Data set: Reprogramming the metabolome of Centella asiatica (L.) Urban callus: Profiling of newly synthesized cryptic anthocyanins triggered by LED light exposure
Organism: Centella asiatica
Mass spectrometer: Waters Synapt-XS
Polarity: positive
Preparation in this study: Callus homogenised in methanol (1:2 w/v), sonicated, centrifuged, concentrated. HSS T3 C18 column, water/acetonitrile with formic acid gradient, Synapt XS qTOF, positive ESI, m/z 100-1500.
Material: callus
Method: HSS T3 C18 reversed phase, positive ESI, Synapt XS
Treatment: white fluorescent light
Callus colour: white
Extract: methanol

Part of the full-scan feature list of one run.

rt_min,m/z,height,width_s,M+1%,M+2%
6.61,362.203,2.8e2,1,-,-
6.61,698.223,2.5e2,4,-,-
6.62,171.166,2.3e2,7,-,-
6.63,560.272,4.1e2,3,42,-
6.63,354.317,2.8e2,17,-,-
6.63,229.139,2.2e2,3,-,-
6.63,414.182,2.6e2,4,-,-
6.63,191.010,2.5e2,4,-,-
6.64,339.198,5.4e2,5,-,-
6.64,441.145,6.0e2,3,24,-
6.64,698.242,4.1e2,3,-,-
6.65,224.149,3.4e2,9,-,-
6.65,187.144,2.4e2,13,-,-
6.65,163.055,4.2e2,8,-,-
6.65,181.068,2.7e2,4,-,-
6.66,302.179,2.4e2,3,-,-
6.66,448.186,3.8e2,3,40,-
6.67,341.122,6.7e2,6,-,-
6.67,300.119,3.4e2,3,-,-
6.67,341.127,4.8e2,2,21,-
6.69,371.311,2.2e2,3,-,-
6.69,626.237,2.5e2,3,-,-
6.69,347.103,2.2e2,3,-,-
6.69,280.123,2.7e2,6,-,-
6.69,626.218,2.3e2,3,-,-
6.69,622.329,2.2e2,1,-,-
6.70,194.135,2.2e2,6,-,-
6.70,499.196,3.2e2,1,-,-
6.71,358.151,7.5e2,7,-,-
6.71,363.106,6.8e2,5,21,-
6.71,191.010,2.4e2,2,-,-
6.71,375.122,2.2e2,1,-,-
6.71,249.083,4.9e2,4,-,-
6.71,332.132,2.2e2,5,-,-
6.72,231.072,7.6e2,6,-,-
6.72,285.103,3.6e2,3,-,-
6.72,450.196,2.2e2,3,-,-
6.73,351.199,7.2e2,2,-,-
6.73,316.218,3.2e2,4,-,-
6.73,466.180,2.8e2,3,-,-
6.74,351.202,7.8e2,2,-,-
6.74,407.185,3.6e2,2,33,-
6.74,177.072,3.8e2,4,-,-
6.74,272.139,2.3e2,1,-,-
6.75,358.192,3.1e2,4,-,-
6.75,265.181,2.2e2,2,-,-
6.75,187.144,2.2e2,7,-,-
6.75,439.177,2.2e2,2,-,-
6.76,195.084,4.7e2,4,-,-
6.76,224.150,3.3e2,3,-,-
6.76,200.008,2.6e2,12,-,-
6.76,499.192,4.6e2,3,-,-
6.76,200.006,3.6e2,14,-,-
6.77,325.118,3.0e2,2,-,-
6.77,699.227,2.3e2,3,-,-
6.77,247.187,2.3e2,2,-,-
6.79,163.092,2.4e2,2,-,-
6.79,479.202,3.7e2,4,-,-
6.79,352.239,3.0e2,2,-,-
6.79,416.193,2.4e2,5,-,-
6.79,317.131,5.6e2,3,34,-
6.79,352.245,2.7e2,2,-,-
6.83,217.174,6.1e2,3,-,-
6.84,330.197,4.4e2,2,-,-
6.84,217.177,6.4e2,3,-,-
6.84,186.073,2.4e2,5,-,-
6.84,258.592,2.3e2,4,-,-
6.84,147.057,2.3e2,6,-,-
6.85,786.245,2.7e2,3,61,-
6.85,281.113,3.0e2,3,-,-
6.85,391.236,2.3e2,2,-,-
6.86,786.231,2.7e2,2,-,-
6.86,731.252,4.4e2,6,-,-
6.86,440.220,3.3e2,4,-,-
6.86,422.253,2.4e2,2,-,-
6.87,164.058,6.1e2,5,-,-
6.87,330.197,2.6e2,1,-,-
6.87,194.137,2.2e2,15,-,-
6.87,209.148,4.9e2,3,-,-
6.87,417.115,2.8e2,2,-,-
6.87,464.242,2.2e2,3,-,-
6.88,227.160,6.7e2,4,20,-
6.88,231.071,3.0e2,5,-,-
6.88,298.205,2.5e2,3,-,-
6.89,441.146,6.0e2,4,-,-
6.89,417.119,2.8e2,2,-,-
6.89,420.226,6.4e2,4,32,-
6.89,379.158,3.7e2,7,-,-
6.91,402.137,2.9e2,1,-,-
6.92,363.111,2.3e2,2,-,-
6.92,158.020,2.2e2,2,-,-
6.93,452.160,2.7e2,4,-,-
6.94,195.132,6.0e2,3,-,-
6.95,200.010,2.5e2,4,-,-
6.95,555.221,2.2e2,4,-,-
6.96,456.142,2.3e2,3,-,-
6.96,555.231,2.2e2,3,-,-
6.96,200.005,2.5e2,3,-,-
6.97,147.058,4.1e2,4,-,-
6.97,586.220,2.4e2,3,-,-
6.97,224.149,3.2e2,17,-,-
6.97,426.224,2.7e2,3,-,-
6.98,281.114,2.6e2,2,-,-
6.99,301.148,3.4e2,3,-,-
6.99,287.148,3.1e2,3,-,-
6.99,177.074,2.9e2,1,-,-
6.99,149.089,2.7e2,3,-,-
7.00,391.125,7.9e2,4,-,-
7.00,475.236,2.4e2,2,-,-
7.00,370.234,2.2e2,3,-,-
7.00,191.011,2.2e2,13,-,-
7.00,158.974,2.4e2,5,-,-
7.00,363.108,2.8e2,2,-,-
7.01,441.144,2.5e2,3,-,-
7.02,384.190,3.4e2,3,-,-
7.02,384.186,3.5e2,3,-,-
7.02,507.208,2.8e2,4,-,-
7.02,229.174,3.7e2,3,-,-
7.03,1069.297,2.2e2,3,-,-
7.03,305.097,2.4e2,3,-,-
7.05,217.176,7.6e2,3,-,-
7.05,407.134,3.0e2,3,-,-
7.05,402.184,2.9e2,5,28,-
7.06,362.226,5.9e2,3,23,-
7.06,171.166,2.9e2,10,-,-
7.06,385.151,5.1e2,4,-,-
7.06,247.189,4.1e2,3,-,-
7.06,470.283,2.6e2,2,-,-
7.07,431.255,4.2e2,5,-,-
7.07,163.054,2.8e2,3,-,-
7.08,509.224,3.6e2,4,37,-
7.08,1070.304,3.2e2,4,-,-
7.08,421.250,2.3e2,1,-,-
7.08,361.170,2.7e2,3,-,-
7.08,211.163,2.7e2,1,-,-
7.09,345.177,2.8e2,3,-,-
7.10,330.199,5.2e2,3,18,-
7.10,354.321,2.6e2,2,-,-
7.10,330.194,6.1e2,3,16,-
7.10,1069.347,3.5e2,1,-,-
7.11,224.149,3.2e2,8,-,-
7.11,187.143,2.6e2,13,-,-
7.11,238.178,3.7e2,3,-,-
7.11,376.194,3.1e2,3,-,-
7.11,328.252,2.6e2,1,-,-
7.11,287.084,3.6e2,1,-,-
7.12,195.087,7.1e2,1,-,-
7.12,346.138,5.5e2,2,-,-
7.12,403.100,3.2e2,9,-,-
7.12,354.315,2.2e2,5,-,-
7.13,403.105,3.9e2,2,-,-
7.13,1069.280,4.0e2,4,-,-
7.13,1070.314,3.3e2,3,-,-
7.14,641.194,6.4e2,3,38,-
7.14,280.122,2.8e2,2,-,-
7.14,697.228,3.3e2,6,44,-
7.15,190.109,3.4e2,3,-,-
7.15,587.225,3.1e2,3,-,-
7.15,412.130,2.2e2,4,-,-
7.15,1070.296,2.5e2,3,-,-
7.15,171.169,2.4e2,2,-,-
7.15,1069.313,5.1e2,7,-,-
7.15,396.184,5.1e2,2,-,-
7.16,311.104,2.5e2,4,-,-
7.16,312.142,2.2e2,2,-,-
7.17,378.250,4.6e2,7,-,-
7.17,287.083,2.3e2,2,-,-
7.17,305.094,7.4e2,3,-,-
7.17,200.008,3.7e2,21,-,-
7.17,697.242,3.1e2,3,-,-
7.17,466.210,2.9e2,3,-,-
7.18,331.133,8.0e2,3,17,-
7.18,467.165,7.9e2,3,-,-
7.18,387.212,7.5e2,3,-,-
7.18,378.247,4.2e2,3,-,-
7.18,225.146,3.5e2,3,-,-
7.18,244.164,2.3e2,3,-,-
7.18,245.113,2.2e2,2,-,-
7.19,396.188,6.2e2,8,22,15
7.19,369.115,6.5e2,5,17,-
7.19,441.145,6.0e2,3,-,-
7.19,468.165,2.4e2,3,-,-
7.20,423.131,4.1e2,3,-,-
7.20,163.055,8.1e2,3,-,-
7.20,181.068,3.2e2,3,-,-
7.20,209.150,2.2e2,3,-,-
7.21,354.326,2.3e2,5,-,-
7.21,642.220,6.4e2,3,-,-
7.22,1069.298,6.0e2,6,49,-
7.22,401.144,5.5e2,7,21,-
7.22,369.150,4.0e2,3,-,-
7.22,280.122,3.2e2,9,-,-
7.22,748.264,3.0e2,2,-,-
7.22,158.016,2.6e2,6,-,-
7.22,531.213,2.5e2,2,-,-
7.22,211.164,2.7e2,4,-,-
7.23,535.154,2.2e2,2,-,-
7.23,238.178,5.2e2,3,-,-
7.23,418.173,2.7e2,2,-,-
7.23,1070.332,2.5e2,14,56,-
